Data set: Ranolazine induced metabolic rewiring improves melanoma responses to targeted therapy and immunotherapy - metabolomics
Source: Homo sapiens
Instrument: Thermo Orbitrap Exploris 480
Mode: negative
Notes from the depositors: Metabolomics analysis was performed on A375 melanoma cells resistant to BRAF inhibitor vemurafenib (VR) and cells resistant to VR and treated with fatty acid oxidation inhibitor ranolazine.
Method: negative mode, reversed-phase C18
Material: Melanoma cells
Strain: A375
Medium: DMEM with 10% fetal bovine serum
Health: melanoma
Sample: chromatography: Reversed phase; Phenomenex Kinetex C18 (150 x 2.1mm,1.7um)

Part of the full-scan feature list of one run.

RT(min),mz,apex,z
0.57,524.982,2.5e5,-
0.57,613.140,2.3e5,-
0.57,308.978,2.3e5,-
0.57,285.911,2.1e5,-
0.57,157.087,1.7e5,-
0.57,113.024,1.7e5,-
0.57,282.916,1.3e5,-
0.57,319.007,1.2e5,-
0.57,268.943,1.2e5,-
0.57,127.040,9.4e4,-
0.57,678.985,8.2e4,-
0.57,577.903,7.6e4,-
0.57,388.945,6.9e4,-
0.57,307.958,6.4e4,-
0.57,359.002,6.0e4,-
0.57,91.030,5.6e4,-
0.57,158.939,5.4e4,-
0.57,202.950,5.0e4,-
0.57,145.963,2.1e5,-
0.57,73.030,1.6e5,-
0.57,267.900,6.9e4,-
0.57,246.939,6.0e4,-
0.57,169.492,5.4e4,-
0.57,521.984,6.0e5,-
0.57,210.029,4.7e5,-
0.57,264.943,2.5e5,-
0.57,336.973,1.6e5,-
0.57,178.973,1.6e5,-
0.57,175.999,1.1e5,-
0.57,458.948,1.1e5,-
0.57,164.957,9.2e4,-
0.57,498.935,7.8e4,-
0.57,497.937,6.7e4,-
0.57,399.010,5.9e4,-
0.57,194.928,4.9e4,-
0.58,368.999,6.5e5,1
0.58,354.984,3.5e5,-
0.58,611.145,3.5e5,-
0.58,174.947,3.4e5,-
0.58,158.925,3.0e5,-
0.58,227.401,2.9e5,-
0.58,67.342,1.6e5,-
0.58,213.908,1.3e5,-
0.58,318.424,1.3e5,-
0.58,329.439,1.3e5,-
0.58,303.536,1.1e5,-
0.58,317.925,1.1e5,-
0.58,556.924,9.8e4,-
0.58,382.888,9.7e4,-
0.58,660.883,7.5e4,-
0.58,443.021,7.3e4,-
0.58,415.005,2.1e5,-
0.58,579.954,1.2e5,-
0.58,282.020,1.0e5,-
0.58,659.885,9.3e4,-
0.58,199.001,7.5e4,-
0.59,308.005,2.0e5,-
0.59,608.079,1.9e5,-
0.59,580.938,1.9e5,-
0.59,98.967,1.3e5,-
0.59,136.892,7.2e5,-
0.59,534.943,3.3e5,-
0.59,405.983,3.0e5,-
0.59,503.959,1.6e5,-
0.59,362.929,1.0e5,-
0.59,709.122,9.9e4,-
0.59,677.931,9.8e4,-
0.59,353.972,8.0e4,-
0.59,337.436,7.9e4,-
0.59,303.012,7.1e4,-
0.59,326.979,6.4e4,-
0.60,372.994,3.1e5,-
0.60,230.991,2.7e5,-
0.60,71.014,2.4e5,-
0.60,129.019,1.7e5,-
0.60,67.342,1.3e5,-
0.60,567.053,1.2e5,-
0.60,758.862,1.1e5,-
0.60,619.960,1.0e5,-
0.60,603.966,6.7e5,-
0.60,380.939,5.6e5,-
0.60,147.030,3.5e5,-
0.60,194.939,3.5e5,-
0.60,135.895,3.3e5,-
0.60,176.930,3.1e5,-
0.60,197.895,2.9e5,-
0.60,323.029,8.6e4,-
0.60,156.925,7.9e4,-
0.60,138.971,7.4e4,-
0.61,188.056,7.1e5,-
0.61,607.078,6.4e5,-
0.61,96.967,5.7e5,-
0.61,145.014,4.7e5,-
0.61,193.024,3.0e5,-
0.61,459.031,1.1e5,-
0.61,182.970,1.1e5,-
0.61,329.938,1.9e5,-
0.61,644.769,1.1e5,-
0.61,704.052,9.3e4,-
0.61,387.010,1.7e5,-
0.61,384.820,1.5e5,-
0.61,211.001,1.3e5,-
0.62,173.009,4.9e5,-
0.62,782.808,4.1e5,-
0.62,424.966,3.7e5,-
0.62,289.033,3.6e5,-
0.62,454.976,3.0e5,-
0.62,392.905,2.7e5,-
0.62,512.823,2.7e5,-
0.62,261.038,2.6e5,-
0.62,545.795,2.6e5,-
0.62,701.942,2.6e5,-
0.62,178.884,2.6e5,-
0.62,588.075,2.4e5,-
0.62,114.020,2.0e5,-
0.62,791.321,1.9e5,-
0.62,610.800,1.7e5,-
0.62,448.816,1.5e5,-
0.62,73.231,1.1e5,-
0.62,447.818,6.3e5,-
0.62,88.988,2.4e5,-
0.62,201.071,2.1e5,-
0.62,300.049,1.9e5,-
0.62,203.087,1.4e5,-
0.62,111.020,1.3e5,-
0.62,804.790,1.2e5,-
0.63,371.015,7.2e5,-
0.63,254.913,3.7e5,-
0.63,334.880,3.3e5,-
0.63,280.036,3.3e5,-
0.63,880.785,2.0e5,-
0.63,468.992,1.8e5,-
0.63,740.751,1.7e5,-
0.63,289.838,1.5e5,-
0.63,757.862,1.4e5,-
0.63,171.006,6.9e5,-
0.63,128.035,5.9e5,-
0.63,230.007,4.0e5,-
0.63,287.841,3.7e5,-
0.63,188.866,3.6e5,-
0.63,706.813,3.3e5,-
0.63,286.843,3.0e5,-
0.63,88.040,2.6e5,-
0.63,102.056,2.6e5,-
0.63,110.985,2.6e5,-
0.63,225.840,2.4e5,-
0.63,308.099,2.1e5,-
0.64,80.975,4.6e5,-
0.64,82.972,3.4e5,-
0.64,189.864,2.0e5,-
0.64,167.834,5.9e5,-
0.64,138.915,5.3e5,-
0.65,392.754,5.2e5,-
0.65,466.703,7.0e5,-
0.65,110.899,5.9e5,-
0.65,524.662,4.9e5,-
0.65,296.822,4.5e5,-
0.66,203.082,3.9e5,-
0.66,244.916,7.2e5,-
0.66,316.872,6.7e5,-
0.66,146.983,6.4e5,-
0.66,236.931,5.5e5,-
0.66,374.831,4.4e5,-
0.66,184.960,6.1e5,-
0.66,546.886,5.8e5,-
0.66,200.054,5.7e5,-
0.66,408.904,5.4e5,-
0.66,618.861,5.1e5,-
0.66,186.038,5.0e5,-
0.66,342.931,5.0e5,-
0.66,424.934,4.7e5,-
0.66,620.858,4.6e5,-
0.66,548.884,4.5e5,-
0.66,702.860,4.2e5,-
0.66,436.914,4.1e5,-
0.66,260.910,3.7e5,-
0.66,562.881,3.3e5,-
0.66,700.864,3.2e5,-
0.66,170.043,3.2e5,-
0.66,480.878,3.0e5,-
0.66,392.909,3.0e5,-
0.66,394.906,2.9e5,-
0.67,200.973,7.1e5,-
0.67,514.969,6.9e5,-
0.67,644.902,6.8e5,-
0.67,490.924,6.5e5,-
0.67,652.934,6.2e5,-
0.67,252.947,6.0e5,-
0.67,668.947,5.7e5,-
0.67,504.923,5.7e5,-
0.67,642.905,5.6e5,-
0.67,246.960,5.2e5,-
0.67,748.953,5.1e5,-
0.67,572.928,4.7e5,-
0.67,542.962,4.6e5,-
0.67,200.955,4.4e5,-
0.67,580.960,4.4e5,-
0.67,724.908,4.3e5,-
0.67,342.913,4.0e5,-
0.67,712.889,3.8e5,-
